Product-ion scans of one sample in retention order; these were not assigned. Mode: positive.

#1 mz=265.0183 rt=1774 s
strong (>30%): 247.1837
medium (5-30%): 109.1239 123.0920 149.0607 191.1793 206.1481 207.1451 209.0188 219.0449 229.2122 246.2564 247.9390
weak (<5%): 137.1048 163.1161 165.1785 167.1543 177.0641 181.1615

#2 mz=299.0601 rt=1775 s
strong (>30%): 95.0848 111.0434 119.0070 147.0813 151.0238 201.2087 203.9953 205.8368 211.0562 220.8180 235.1154 240.1224 248.0840 249.0367 255.7528 271.0751 280.2605 281.1879

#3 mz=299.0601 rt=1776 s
strong (>30%): 239.1426 281.1810
medium (5-30%): 157.0842 199.0175 211.0867 217.0311 221.1115 240.1627 243.1782 245.2084 253.1702 254.0794 257.2383 257.9086 263.1579 267.2679 282.1128 283.0192

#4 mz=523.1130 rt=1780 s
strong (>30%): 280.9836 283.0829 298.9708 459.3511 477.5277 504.4796 505.3511
medium (5-30%): 223.0093 224.0038 225.0447 282.1595 297.0829 301.0345 460.4057 465.3298 478.4562 487.3781 506.2845

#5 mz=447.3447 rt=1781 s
strong (>30%): 141.0207 289.0720 307.1263 431.0878
medium (5-30%): 99.0872 148.9043 384.2718 391.1612 402.1115 428.7289 429.4094
weak (<5%): 83.0658 166.9594 335.1735 343.0633 349.2716 357.2498 430.4421

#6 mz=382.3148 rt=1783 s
strong (>30%): 103.0017 175.0139 364.2740
medium (5-30%): 322.3998 337.1632 365.2847
weak (<5%): 211.1110 231.2291 261.3147 299.0601 318.3374 319.2337 321.2941 323.2758 324.2933 332.1930 338.0557 339.1298

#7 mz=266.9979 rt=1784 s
strong (>30%): 249.1169
medium (5-30%): 95.1184 123.0734 139.1031 155.0398 169.1098 193.1461 203.1482 207.1364 209.0818 211.1342 221.1670 225.1077 231.2517 239.1998 249.8130
weak (<5%): 137.1306 248.2438

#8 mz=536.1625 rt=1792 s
strong (>30%): 149.0441 281.0497 299.0602 415.0345
medium (5-30%): 167.0546 221.0830 223.0621 239.0935 326.9644 341.0164 344.9746 359.0270
weak (<5%): 147.0648 225.0416 355.0671 417.8531 476.8692

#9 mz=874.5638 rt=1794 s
strong (>30%): 689.7300 856.7637
medium (5-30%): 590.2970 601.6434 702.5208 776.0990 787.5676 816.5251 824.6881 838.7427 842.6874
weak (<5%): 575.5764 707.6145 716.3988 753.7185 756.7094 769.7817 857.7031

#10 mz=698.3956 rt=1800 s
strong (>30%): 600.6742 653.5377 680.4066 681.5270
medium (5-30%): 184.0195 221.0494 295.0723 341.1103 467.3502 498.4262 513.5052 557.5844 563.3965 589.6727 611.2285 617.4749 637.4971 642.3822

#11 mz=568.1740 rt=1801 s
strong (>30%): 505.3369 523.4247 550.4045
medium (5-30%): 239.1694 371.2144 481.2780 487.2991 506.1422 507.2472 508.3326 510.2632 519.1584 522.8099 530.1702 532.9194 549.4474 551.4103 559.0834

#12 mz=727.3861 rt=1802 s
strong (>30%): 629.6578 654.3499 669.3746
medium (5-30%): 607.6815 653.4000 668.6736 709.5133
weak (<5%): 443.2717 448.3475 533.3327 541.5579 621.3788 655.0941 667.5349 670.4445 681.4745 682.5764 710.5723

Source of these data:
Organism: Mus musculus
MS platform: LTQ Orbitrap Velos Pro
Treatment: mock inoculation (PBS)
Method: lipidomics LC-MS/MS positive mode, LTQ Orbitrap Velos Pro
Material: lung
Time: 7 days
Title: Mouse lung lipidomics response to a wild type infectious clone of H7N9 Influenza virus and mutants
Keywords: omics, lipidomics, H7N9
